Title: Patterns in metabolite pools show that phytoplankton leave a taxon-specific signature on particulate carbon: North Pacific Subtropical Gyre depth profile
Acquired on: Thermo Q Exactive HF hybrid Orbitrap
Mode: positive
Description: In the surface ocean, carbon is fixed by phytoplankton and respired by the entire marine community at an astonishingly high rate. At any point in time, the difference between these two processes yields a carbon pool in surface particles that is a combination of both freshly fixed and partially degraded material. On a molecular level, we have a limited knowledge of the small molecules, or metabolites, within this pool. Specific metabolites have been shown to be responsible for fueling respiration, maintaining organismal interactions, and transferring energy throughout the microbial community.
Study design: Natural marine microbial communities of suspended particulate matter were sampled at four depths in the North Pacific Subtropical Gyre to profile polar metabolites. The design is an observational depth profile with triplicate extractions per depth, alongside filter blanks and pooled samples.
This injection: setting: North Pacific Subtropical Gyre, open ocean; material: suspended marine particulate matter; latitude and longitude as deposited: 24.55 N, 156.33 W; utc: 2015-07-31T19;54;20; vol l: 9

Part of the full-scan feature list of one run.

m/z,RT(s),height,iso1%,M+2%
355.227,568,5.0e5,23,-
290.638,568,4.6e5,32,-
327.232,568,2.1e5,22,-
298.625,568,1.3e5,33,-
442.259,568,1.3e5,27,-
373.238,568,1.3e5,23,-
278.111,568,6.8e4,29,-
311.152,568,6.3e4,35,-
131.035,568,4.2e4,-,-
123.046,569,7.9e4,-,-
321.243,569,4.5e4,-,-
127.039,569,3.9e5,-,-
111.044,569,1.4e5,-,-
141.047,569,1.1e5,-,-
99.045,569,8.2e4,-,-
126.055,569,5.5e4,-,-
110.060,569,4.3e4,-,-
239.128,570,6.3e5,14,-
317.173,570,1.4e5,17,-
295.191,570,1.4e5,16,-
301.199,570,8.9e4,19,-
340.248,570,8.7e4,23,-
221.117,570,7.7e4,-,-
193.123,570,5.3e4,-,-
95.050,571,2.2e5,-,-
94.546,571,6.8e4,-,-
436.270,571,4.1e4,-,-
401.233,572,2.1e5,30,-
417.228,572,1.2e5,20,-
434.254,572,4.0e4,26,-
352.306,573,4.8e4,-,-
188.564,574,7.6e4,-,-
127.039,574,4.0e5,-,-
95.050,574,2.3e5,-,-
111.044,574,1.1e5,-,-
96.045,574,5.6e4,-,-
110.060,574,5.2e4,-,-
126.055,574,5.0e4,-,-
223.064,574,4.7e4,-,-
345.228,574,3.9e4,-,-
297.243,575,5.5e4,-,-
273.185,575,5.2e4,-,-
322.259,575,1.4e5,17,-
305.232,575,1.2e5,16,-
311.241,575,9.9e4,-,-
327.214,575,1.7e5,17,-
350.290,575,9.0e4,19,-
436.270,576,2.0e5,26,-
290.639,576,8.9e4,33,-
288.290,576,5.9e4,-,-
270.125,576,5.5e4,27,-
401.233,576,1.6e5,25,-
251.164,577,3.7e5,15,-
371.241,577,2.2e5,17,43
366.285,577,1.6e5,18,-
387.217,577,5.7e4,31,-
556.370,577,5.2e4,31,-
410.312,578,8.1e4,-,-
94.546,578,6.3e4,-,-
415.267,578,5.6e4,24,-
131.035,578,4.3e4,-,-
349.259,578,6.3e4,24,-
293.211,580,1.1e5,20,-
257.154,580,9.3e4,20,-
275.164,580,9.1e4,22,-
273.185,580,5.9e4,-,-
153.011,581,6.4e4,-,-
198.017,581,3.9e4,-,-
123.049,581,5.1e5,-,-
156.991,581,1.9e5,-,-
110.521,581,1.5e5,-,-
123.046,581,9.0e4,-,-
94.546,581,7.5e4,-,-
109.522,582,5.5e5,-,-
111.021,582,3.9e5,-,-
131.534,582,2.9e5,-,-
132.531,582,1.1e5,-,-
170.469,582,5.2e4,-,-
131.035,582,4.2e4,-,-
325.201,582,4.1e4,-,-
149.060,583,8.7e4,-,-
337.105,583,7.5e4,20,-
335.222,583,6.1e4,-,-
321.131,584,1.4e5,18,-
131.035,584,4.3e4,-,-
230.248,584,5.9e4,-,-
216.096,584,4.8e4,-,-
136.062,586,5.9e5,4,-
127.039,586,2.9e5,-,-
95.050,586,1.5e5,-,-
141.047,586,1.3e5,-,-
293.211,586,1.2e5,25,-
111.044,586,1.0e5,-,-
315.196,586,7.2e4,22,-
131.035,586,4.7e4,-,-
474.210,587,4.5e4,29,-
317.211,587,4.0e4,-,-
94.546,587,6.8e4,-,-
433.259,587,6.2e4,-,-
295.191,588,1.3e5,19,-
94.546,588,7.3e4,-,-
188.564,589,8.4e4,-,-
313.235,589,6.6e4,15,-
291.253,589,5.6e4,19,-
299.034,589,4.2e4,-,-
308.280,589,4.1e4,-,-
304.691,590,1.2e5,12,-
275.201,590,3.9e4,-,-
403.248,590,4.4e4,-,-
95.050,591,2.4e5,-,-
156.991,591,1.3e5,-,-
127.039,591,1.1e5,-,-
94.546,591,7.3e4,-,-
239.128,591,4.1e4,-,-
124.040,591,4.1e4,-,-
289.180,591,8.8e4,20,-
204.139,591,6.6e4,-,-
95.050,593,1.3e5,-,-
141.047,593,7.0e4,-,-
131.035,593,4.0e4,-,-
200.201,593,6.4e4,-,-
313.180,594,5.0e4,-,-
431.243,595,6.1e4,22,-
95.050,595,9.3e4,-,-
131.035,595,4.0e4,-,-
91.030,595,3.9e4,-,-
295.191,597,3.0e5,17,-
372.275,597,1.7e5,20,-
123.046,597,9.2e4,-,-
94.546,597,8.7e4,-,-
349.199,597,7.6e4,17,-
178.991,597,6.9e4,-,-
277.180,597,2.3e5,19,-
95.050,597,8.9e4,-,-
327.217,597,6.3e4,-,-
419.243,597,5.2e4,30,-
274.036,599,7.3e4,14,-
131.035,601,5.0e4,-,-
315.196,601,4.4e5,20,-
291.196,601,7.0e4,20,-
614.412,601,4.2e4,39,-
401.233,602,2.0e5,27,-
297.646,602,7.1e4,38,-
431.243,602,6.7e4,26,-
455.241,602,5.2e4,24,-
124.544,602,1.2e5,-,-
277.133,602,7.1e4,23,-
373.238,602,6.1e4,28,-
199.988,603,5.8e5,-,-
95.050,603,1.8e5,-,-
279.159,604,1.0e5,17,-
131.035,604,4.9e4,-,-
91.030,604,4.3e4,-,-
111.021,604,3.3e5,-,-
156.991,604,1.2e5,-,-
269.211,606,2.4e5,17,-
155.107,606,6.6e4,-,-
251.201,606,6.0e4,-,-
223.206,606,4.7e4,-,-
141.047,606,4.5e4,-,-
197.020,607,6.5e4,-,-
255.232,607,6.2e4,-,-
188.564,607,7.6e4,-,-
94.546,607,7.3e4,-,-
147.031,607,6.1e4,-,-
349.274,608,4.5e4,26,-
123.545,609,4.0e4,-,-
100.113,609,2.8e5,-,-
95.050,609,1.1e5,-,-
127.039,609,1.0e5,-,-
398.227,609,4.2e4,-,-
131.035,609,4.2e4,-,-
259.166,610,5.8e4,-,-
216.096,610,4.3e4,-,-
199.988,610,5.2e5,-,-
111.021,610,3.7e5,-,-
156.991,610,1.5e5,-,-
141.047,611,1.0e5,-,-
214.253,611,7.4e4,18,-
331.246,611,7.3e4,21,-
450.285,611,6.3e4,29,-
355.227,611,5.7e4,30,-
253.144,611,5.1e4,-,-
478.317,611,4.5e4,-,-
307.227,612,5.0e5,21,-
370.296,612,2.7e5,21,-
347.220,612,2.0e5,22,13
289.216,612,9.5e4,21,-
131.035,612,5.1e4,-,-
223.122,612,4.2e4,29,-
94.546,613,7.4e4,-,-
216.096,613,4.4e4,-,-
277.180,613,3.9e5,17,-
95.050,613,9.1e4,-,-
221.117,613,8.3e4,17,-
147.044,614,4.9e4,-,-
415.248,615,1.3e5,22,-
95.050,615,8.4e4,-,-
285.119,615,6.2e4,33,-
306.248,615,5.3e4,-,-
455.241,615,5.2e4,34,-
297.646,615,5.2e4,39,-
277.133,615,4.9e4,36,-
131.035,615,5.2e4,-,-
301.216,615,5.2e4,-,-
399.251,616,2.6e5,21,-
156.991,616,1.3e5,-,-
297.058,618,1.3e5,9,19
116.053,618,6.7e4,-,-
136.062,618,4.9e5,6,-
307.227,618,2.1e5,23,-
327.251,618,1.8e5,19,-
261.243,618,1.6e5,14,-
305.269,618,1.6e5,16,-
127.039,618,1.5e5,-,-
322.295,618,1.2e5,17,-
95.050,618,1.0e5,-,-
141.047,618,9.8e4,-,-
311.277,618,8.3e4,18,-
267.251,618,6.0e4,-,-
126.055,618,3.9e4,-,-
283.224,618,7.3e4,-,-
131.035,619,4.8e4,-,-
349.162,620,9.6e4,27,-
163.075,620,8.7e4,-,-
365.136,620,4.5e4,-,-
343.154,620,4.0e4,-,-
306.248,621,8.5e4,23,-
95.050,621,2.0e5,-,-
127.039,621,1.3e5,-,-
293.175,621,1.2e5,20,-
293.211,621,4.0e4,-,-
131.035,622,5.2e4,-,-
95.050,623,9.7e4,-,-
216.096,623,4.3e4,-,-
271.227,623,2.0e5,16,-
94.546,623,7.7e4,-,-
672.454,623,4.5e4,37,-
199.988,624,4.1e5,-,-
415.248,624,9.5e4,26,-
433.259,624,9.0e4,27,-
450.286,624,5.9e4,30,-
249.185,627,4.1e5,15,-
219.175,627,3.7e5,15,-
199.988,628,4.4e5,-,-
94.546,628,7.4e4,-,-
151.035,628,2.9e5,-,-
95.050,628,2.1e5,-,-
199.988,631,3.7e5,-,-
317.212,631,8.1e4,18,-
131.035,632,4.7e4,-,-
216.096,632,4.1e4,-,-
327.078,633,2.8e5,18,-
123.046,633,7.7e4,-,-
95.050,633,9.1e4,-,-
341.230,633,4.1e4,-,-
91.030,635,4.5e4,-,-
380.337,635,4.0e4,-,-
131.035,635,5.3e4,-,-
94.546,636,8.7e4,-,-
321.243,636,5.4e5,18,-
123.046,636,7.1e4,-,-
348.162,638,4.0e4,-,-
105.034,639,5.2e4,-,-
343.154,639,1.9e5,25,-
163.076,640,3.9e5,10,-
365.136,640,2.6e5,21,-
360.181,640,9.1e4,25,-
349.163,640,5.4e5,20,2
388.212,640,9.1e4,24,-
280.163,640,5.1e4,-,-
600.469,640,3.9e4,33,-
156.991,641,1.0e5,-,-
556.443,641,4.4e4,34,-
123.046,641,6.5e4,-,-
512.416,642,5.1e4,30,-
199.988,642,3.5e5,-,-
95.050,642,7.1e4,-,-
468.390,642,4.9e4,26,-
730.496,642,4.3e4,43,-
424.364,643,4.7e4,-,-
123.046,643,7.3e4,-,-
279.159,643,3.4e5,-,-
341.267,644,8.5e4,20,-
336.311,644,7.3e4,18,-
380.337,644,4.9e4,-,-
319.285,644,7.4e4,18,-
325.293,644,5.2e4,-,-
475.298,645,5.0e4,25,-
95.050,645,7.4e4,-,-
275.258,645,5.2e4,-,-
141.047,646,6.1e4,-,-
156.991,646,1.1e5,-,-
95.050,649,7.5e4,-,-
123.046,650,7.4e4,-,-
238.199,650,4.1e4,-,-
199.988,650,3.4e5,-,-
95.050,650,9.0e4,-,-
141.047,650,6.7e4,-,-
156.991,651,1.0e5,-,-
111.021,652,2.7e5,-,-
199.988,652,3.6e5,-,-
95.050,652,7.1e4,-,-
194.022,653,6.0e4,-,-
216.096,653,4.3e4,-,-
95.050,653,8.3e4,-,-
127.039,653,6.7e4,-,-
199.988,653,3.4e5,-,-
256.264,654,4.4e4,-,-
123.046,655,6.4e4,-,-
131.035,655,5.2e4,-,-
157.105,655,4.2e4,-,-
482.406,656,8.6e4,32,-
219.174,656,7.1e4,-,-
91.055,656,3.4e5,7,-
190.050,656,2.1e5,9,-
358.202,656,2.0e5,22,-
335.126,656,1.9e5,18,-
319.152,656,1.7e5,20,-
205.086,656,1.1e5,16,-
438.379,657,1.8e5,23,-
443.335,657,1.0e5,25,-
131.035,657,5.4e4,-,-
91.030,657,4.7e4,-,-
421.353,657,3.9e4,36,-
297.243,658,5.2e4,16,-
394.353,658,2.1e5,22,-
377.327,658,9.5e4,22,-
399.309,659,1.1e5,22,-
788.538,659,4.3e4,39,-
355.282,659,1.1e5,28,-
350.327,659,9.3e4,19,-
339.308,659,7.2e4,21,-
131.035,659,5.3e4,-,-
519.220,660,6.7e4,31,-
123.046,663,7.5e4,-,-
188.564,664,6.7e4,-,-
216.095,664,4.2e4,-,-
95.050,665,7.4e4,-,-
156.991,666,1.2e5,-,-
130.522,666,7.5e4,-,-
188.564,666,6.1e4,-,-
199.988,666,3.3e5,7,-
110.519,666,1.0e5,-,-
91.030,666,4.3e4,-,-
118.069,667,5.3e4,-,-
95.050,667,9.8e4,-,-
350.277,667,5.6e4,-,-
194.118,668,4.4e5,-,-
223.989,668,2.5e5,-,-
143.061,668,1.2e5,-,-
131.035,668,5.8e4,-,-
216.096,668,5.1e4,-,-
111.021,669,3.1e5,-,-
91.030,669,4.5e4,-,-
95.050,669,8.0e4,-,-
188.564,669,6.2e4,-,-
140.011,670,5.8e4,-,-
95.050,671,7.3e4,-,-
349.274,671,2.3e5,-,-
95.050,673,6.9e4,-,-
111.021,674,2.6e5,-,-
299.258,675,7.2e4,20,-
846.580,675,3.9e4,41,-
123.046,676,6.5e4,-,-
496.421,676,8.7e4,29,-
95.050,678,6.7e4,-,-
452.395,678,1.8e5,26,-
457.350,678,1.1e5,28,-
349.274,678,5.7e4,22,-
435.369,678,4.5e4,30,-
408.369,681,1.9e5,24,-
413.324,681,9.7e4,23,-
391.342,681,8.5e4,29,-
156.991,682,8.8e4,-,-
123.046,682,6.0e4,-,-
364.342,682,4.5e4,30,-
353.324,682,4.1e4,22,-
369.298,682,6.2e4,22,-
91.030,685,4.5e4,-,-
123.046,687,6.4e4,-,-
95.050,688,9.6e4,-,-
111.021,689,2.6e5,-,-
94.546,690,9.5e4,-,-
216.096,690,4.1e4,-,-
123.046,691,5.5e4,-,-
91.030,691,4.9e4,-,-
199.988,692,3.0e5,-,-
131.035,692,6.1e4,-,-
510.401,692,4.2e4,34,-
95.050,695,6.2e4,-,-
123.046,695,5.3e4,-,-
165.068,697,6.6e4,-,-
130.035,697,5.8e4,-,-
156.991,697,9.3e4,-,-
95.044,700,1.2e5,-,-
94.546,700,1.0e5,-,-
256.264,701,2.1e5,15,-
317.314,702,4.4e4,22,-
284.295,702,5.9e4,19,-
